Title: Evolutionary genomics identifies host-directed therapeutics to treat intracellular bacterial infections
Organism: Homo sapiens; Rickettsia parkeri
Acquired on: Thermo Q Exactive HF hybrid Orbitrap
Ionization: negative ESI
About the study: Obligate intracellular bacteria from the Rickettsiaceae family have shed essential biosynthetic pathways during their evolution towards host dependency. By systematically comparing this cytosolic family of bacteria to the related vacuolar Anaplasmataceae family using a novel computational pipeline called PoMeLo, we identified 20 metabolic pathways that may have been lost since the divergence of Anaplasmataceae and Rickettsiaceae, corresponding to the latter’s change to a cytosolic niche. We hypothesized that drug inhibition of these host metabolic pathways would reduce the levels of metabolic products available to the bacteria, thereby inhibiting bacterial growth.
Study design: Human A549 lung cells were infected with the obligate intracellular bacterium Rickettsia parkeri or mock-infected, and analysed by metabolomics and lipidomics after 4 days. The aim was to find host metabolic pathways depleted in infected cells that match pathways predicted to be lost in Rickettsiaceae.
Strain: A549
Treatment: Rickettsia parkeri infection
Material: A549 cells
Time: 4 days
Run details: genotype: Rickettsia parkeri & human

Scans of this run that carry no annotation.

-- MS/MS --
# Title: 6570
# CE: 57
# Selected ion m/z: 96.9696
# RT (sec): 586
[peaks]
78.9590; 100 | 96.9696; 13

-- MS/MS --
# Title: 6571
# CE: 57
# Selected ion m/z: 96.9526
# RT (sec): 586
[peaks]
78.9590; 100

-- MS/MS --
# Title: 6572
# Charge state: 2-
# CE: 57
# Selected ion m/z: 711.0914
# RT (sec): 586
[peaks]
540.0543; 100 | 134.0472; 31 | 158.9253; 25 | 272.9570; 17 | 328.0437; 14 |
261.8004; 6 | 104.0250; 6 | 101.0985; 5 | 300.9523; 5 | 207.2506; 5 |
257.0650; 5

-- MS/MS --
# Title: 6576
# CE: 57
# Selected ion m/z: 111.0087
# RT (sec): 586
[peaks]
111.0086; 100 | 67.0189; 45

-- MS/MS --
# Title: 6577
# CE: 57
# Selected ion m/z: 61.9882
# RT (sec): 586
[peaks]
61.9882; 100

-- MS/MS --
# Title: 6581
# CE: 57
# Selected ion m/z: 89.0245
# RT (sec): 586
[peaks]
89.0244; 100 | 72.6673; 7

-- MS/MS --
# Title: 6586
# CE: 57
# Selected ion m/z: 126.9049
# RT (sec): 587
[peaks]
126.9049; 100 | 91.7680; 1

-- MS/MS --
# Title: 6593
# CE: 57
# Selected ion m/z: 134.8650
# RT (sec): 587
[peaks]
134.8653; 100 | 72.7105; 2 | 59.7386; 2 | 50.1498; 1 | 58.3457; 1

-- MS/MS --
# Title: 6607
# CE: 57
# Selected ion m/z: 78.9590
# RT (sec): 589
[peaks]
78.9590; 100 | 62.9638; 1

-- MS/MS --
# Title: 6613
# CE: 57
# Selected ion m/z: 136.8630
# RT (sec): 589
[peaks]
136.8627; 100 | 93.0347; 6 | 122.1492; 3 | 112.8643; 3

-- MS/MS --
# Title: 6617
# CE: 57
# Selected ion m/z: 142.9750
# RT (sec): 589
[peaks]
116.9717; 100 | 102.9062; 89 | 83.1477; 88 | 134.7685; 83 | 125.5047; 81

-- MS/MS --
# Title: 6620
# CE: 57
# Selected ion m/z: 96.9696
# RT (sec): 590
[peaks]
78.9590; 100 | 96.9696; 13

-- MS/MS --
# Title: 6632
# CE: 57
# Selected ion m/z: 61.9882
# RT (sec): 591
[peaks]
61.9883; 100

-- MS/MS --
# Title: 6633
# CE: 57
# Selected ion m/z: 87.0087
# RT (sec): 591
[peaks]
87.0091; 100

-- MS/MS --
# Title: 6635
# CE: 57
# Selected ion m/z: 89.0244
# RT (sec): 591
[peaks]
89.0245; 100 | 55.9377; 7

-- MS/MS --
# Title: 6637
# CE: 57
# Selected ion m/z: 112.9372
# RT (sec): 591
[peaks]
112.9372; 100 | 68.9957; 87 | 79.9573; 30

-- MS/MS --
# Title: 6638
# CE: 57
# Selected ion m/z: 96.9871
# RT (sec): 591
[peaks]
78.9590; 100

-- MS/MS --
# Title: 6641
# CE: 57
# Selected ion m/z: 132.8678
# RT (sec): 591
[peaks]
132.8678; 100 | 115.0037; 20 | 71.0138; 12 | 72.9929; 4 | 96.9697; 3

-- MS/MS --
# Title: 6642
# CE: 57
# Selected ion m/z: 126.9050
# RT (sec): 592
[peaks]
126.9049; 100 | 89.9947; 1

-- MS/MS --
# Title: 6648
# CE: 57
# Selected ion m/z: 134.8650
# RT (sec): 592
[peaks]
134.8653; 100 | 81.8549; 2 | 92.3595; 2 | 83.2694; 2 | 104.5119; 2 |
107.7746; 2 | 130.0160; 2 | 77.3122; 2 | 53.2410; 2 | 107.7834; 2 |
57.1118; 2

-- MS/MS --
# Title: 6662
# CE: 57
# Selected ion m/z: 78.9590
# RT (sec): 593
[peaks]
78.9591; 100

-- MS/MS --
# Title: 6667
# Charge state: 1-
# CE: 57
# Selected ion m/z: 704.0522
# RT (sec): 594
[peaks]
78.9590; 100 | 606.0727; 42 | 158.9247; 16 | 302.7043; 11 | 256.8096; 10 |
61.8995; 9 | 64.0206; 9

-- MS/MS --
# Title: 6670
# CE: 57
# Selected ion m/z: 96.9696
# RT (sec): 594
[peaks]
78.9590; 100 | 96.9696; 12

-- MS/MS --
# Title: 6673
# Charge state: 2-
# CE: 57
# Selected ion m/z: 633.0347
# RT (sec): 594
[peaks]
606.0743; 100 | 659.9939; 55 | 456.9135; 27 | 158.9259; 26 | 474.9250; 20 |
230.8556; 17 | 607.0813; 11 | 384.9839; 10 | 488.9021; 9 | 214.8604; 9 |
255.8514; 8 | 282.0390; 7 | 661.0015; 7 | 272.8662; 7 | 179.4085; 6 |
96.9696; 6 | 192.0984; 5 | 515.1777; 5 | 500.2709; 5 | 309.0856; 5 |
163.2902; 5 | 272.9602; 5

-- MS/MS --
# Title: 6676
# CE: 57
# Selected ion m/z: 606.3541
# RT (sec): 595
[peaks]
78.9590; 100 | 158.9254; 24 | 384.9845; 15 | 282.0385; 9 | 96.9696; 8 |
402.9948; 6 | 362.0047; 6 | 111.0200; 6 | 272.9569; 5

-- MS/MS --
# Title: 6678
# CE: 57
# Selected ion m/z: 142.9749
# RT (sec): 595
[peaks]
74.9084; 100 | 58.6871; 98 | 128.0578; 92 | 52.6647; 90 | 82.5066; 86

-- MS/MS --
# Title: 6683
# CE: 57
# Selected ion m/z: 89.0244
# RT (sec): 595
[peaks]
89.0244; 100 | 64.1178; 6 | 83.9916; 6 | 51.6950; 5

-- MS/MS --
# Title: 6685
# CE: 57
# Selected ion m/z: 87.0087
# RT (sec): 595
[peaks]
86.5059; 100 | 87.0091; 100

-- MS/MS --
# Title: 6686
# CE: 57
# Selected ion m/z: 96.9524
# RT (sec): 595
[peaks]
78.9591; 100

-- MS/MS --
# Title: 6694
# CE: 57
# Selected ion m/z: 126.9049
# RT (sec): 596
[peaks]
126.9049; 100 | 109.0027; 1 | 118.9073; 1

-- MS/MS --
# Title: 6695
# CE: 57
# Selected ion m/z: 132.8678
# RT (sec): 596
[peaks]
132.8678; 100 | 115.0035; 12 | 71.0138; 8 | 73.9961; 2 | 104.9192; 2

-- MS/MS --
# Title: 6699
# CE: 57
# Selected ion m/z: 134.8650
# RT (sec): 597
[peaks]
134.8653; 100 | 74.8624; 2 | 123.6516; 2 | 51.5691; 1

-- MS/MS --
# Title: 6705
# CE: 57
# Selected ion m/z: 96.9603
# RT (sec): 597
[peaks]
78.9590; 100 | 96.9602; 12

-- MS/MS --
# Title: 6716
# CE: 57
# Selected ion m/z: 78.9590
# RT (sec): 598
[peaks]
78.9590; 100 | 62.9640; 1

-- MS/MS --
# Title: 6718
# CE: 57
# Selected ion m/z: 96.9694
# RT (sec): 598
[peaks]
78.9591; 100 | 79.9574; 56

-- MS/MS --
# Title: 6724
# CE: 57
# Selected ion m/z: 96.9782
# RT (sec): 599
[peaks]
78.9591; 100 | 79.9574; 82

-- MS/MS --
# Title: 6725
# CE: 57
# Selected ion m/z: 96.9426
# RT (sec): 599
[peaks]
78.9591; 100 | 79.9574; 88

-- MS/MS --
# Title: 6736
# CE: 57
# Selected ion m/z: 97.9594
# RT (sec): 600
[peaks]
97.9591; 100 | 80.9567; 28 | 79.9634; 6 | 81.9533; 4

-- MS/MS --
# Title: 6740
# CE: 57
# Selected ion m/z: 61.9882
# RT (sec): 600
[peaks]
61.9883; 100 | 60.0316; 1

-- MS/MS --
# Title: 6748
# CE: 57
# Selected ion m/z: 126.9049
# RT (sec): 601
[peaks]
126.9049; 100 | 111.0059; 1 | 113.1079; 1

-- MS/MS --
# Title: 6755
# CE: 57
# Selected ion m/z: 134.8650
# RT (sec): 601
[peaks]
134.8653; 100 | 59.8283; 2 | 81.8317; 2 | 66.2579; 2 | 66.4868; 2

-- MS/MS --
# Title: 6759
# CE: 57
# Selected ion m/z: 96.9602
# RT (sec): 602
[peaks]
78.9590; 100 | 96.9602; 63 | 79.9573; 11

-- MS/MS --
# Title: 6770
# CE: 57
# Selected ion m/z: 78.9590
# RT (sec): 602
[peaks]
78.9591; 100 | 62.9641; 1

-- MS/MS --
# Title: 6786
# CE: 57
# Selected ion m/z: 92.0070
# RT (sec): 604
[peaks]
58.1290; 100

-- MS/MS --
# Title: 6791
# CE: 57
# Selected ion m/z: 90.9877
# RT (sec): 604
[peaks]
58.6989; 100 | 83.1302; 99 | 57.4834; 92 | 56.3143; 89

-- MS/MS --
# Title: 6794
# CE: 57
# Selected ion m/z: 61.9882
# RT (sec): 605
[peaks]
61.9882; 100

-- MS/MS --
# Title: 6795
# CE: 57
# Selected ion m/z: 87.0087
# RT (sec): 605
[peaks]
87.0086; 100 | 64.0697; 67

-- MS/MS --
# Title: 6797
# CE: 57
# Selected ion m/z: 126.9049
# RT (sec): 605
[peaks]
126.9049; 100 | 92.9985; 1 | 108.8666; 1

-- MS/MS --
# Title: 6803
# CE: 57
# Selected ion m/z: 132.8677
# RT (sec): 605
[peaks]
132.8677; 100 | 71.0141; 11 | 115.0038; 10 | 78.9585; 4

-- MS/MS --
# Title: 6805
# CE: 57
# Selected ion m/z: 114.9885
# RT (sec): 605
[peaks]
102.9887; 100 | 51.8939; 7 | 67.5303; 7 | 84.4525; 7 | 65.6649; 7 |
76.2793; 6 | 60.3802; 6 | 59.6468; 6

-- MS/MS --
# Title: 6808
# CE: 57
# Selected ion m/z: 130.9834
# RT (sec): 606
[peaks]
53.5282; 100 | 52.7244; 94 | 79.2177; 87 | 89.8766; 83

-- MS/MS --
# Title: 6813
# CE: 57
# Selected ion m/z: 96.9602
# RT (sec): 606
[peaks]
78.9591; 100 | 96.9602; 7

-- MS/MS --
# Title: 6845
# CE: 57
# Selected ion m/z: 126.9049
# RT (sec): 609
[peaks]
126.9049; 100 | 126.8795; 1 | 126.9349; 1

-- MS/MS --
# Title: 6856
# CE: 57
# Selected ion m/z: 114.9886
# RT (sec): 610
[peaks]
102.9887; 100 | 101.8884; 8 | 88.7740; 8 | 58.0939; 7 | 74.0770; 7 |
55.6295; 6

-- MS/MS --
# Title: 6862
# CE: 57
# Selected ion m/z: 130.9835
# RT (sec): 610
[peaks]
102.9891; 100 | 59.9742; 35 | 61.9549; 31 | 60.0610; 27

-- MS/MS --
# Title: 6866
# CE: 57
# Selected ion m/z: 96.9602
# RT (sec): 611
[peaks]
78.9590; 100

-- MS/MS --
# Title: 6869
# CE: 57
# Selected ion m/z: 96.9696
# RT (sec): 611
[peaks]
78.9590; 100 | 96.9696; 12

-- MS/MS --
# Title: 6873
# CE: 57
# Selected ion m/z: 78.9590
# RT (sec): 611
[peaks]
78.9590; 100 | 62.9640; 1

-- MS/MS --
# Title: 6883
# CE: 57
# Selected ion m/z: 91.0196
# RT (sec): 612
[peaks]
63.0373; 100 | 52.7329; 98 | 64.6546; 98 | 65.9160; 92 | 54.2733; 90

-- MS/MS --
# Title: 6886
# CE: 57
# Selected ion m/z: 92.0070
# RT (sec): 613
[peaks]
82.0284; 100

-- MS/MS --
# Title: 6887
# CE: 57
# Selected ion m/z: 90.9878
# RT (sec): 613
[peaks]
87.0660; 100 | 52.0411; 94 | 71.4212; 91 | 57.2656; 85

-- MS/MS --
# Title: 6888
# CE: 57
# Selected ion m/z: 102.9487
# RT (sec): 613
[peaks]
87.9253; 100 | 65.6244; 57 | 55.6979; 55

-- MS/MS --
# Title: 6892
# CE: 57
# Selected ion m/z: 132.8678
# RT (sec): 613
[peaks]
132.8679; 100 | 115.0036; 13 | 71.0140; 11 | 91.6048; 6 | 52.6275; 5 |
87.5038; 5 | 71.4132; 5 | 74.3439; 5 | 69.8539; 5
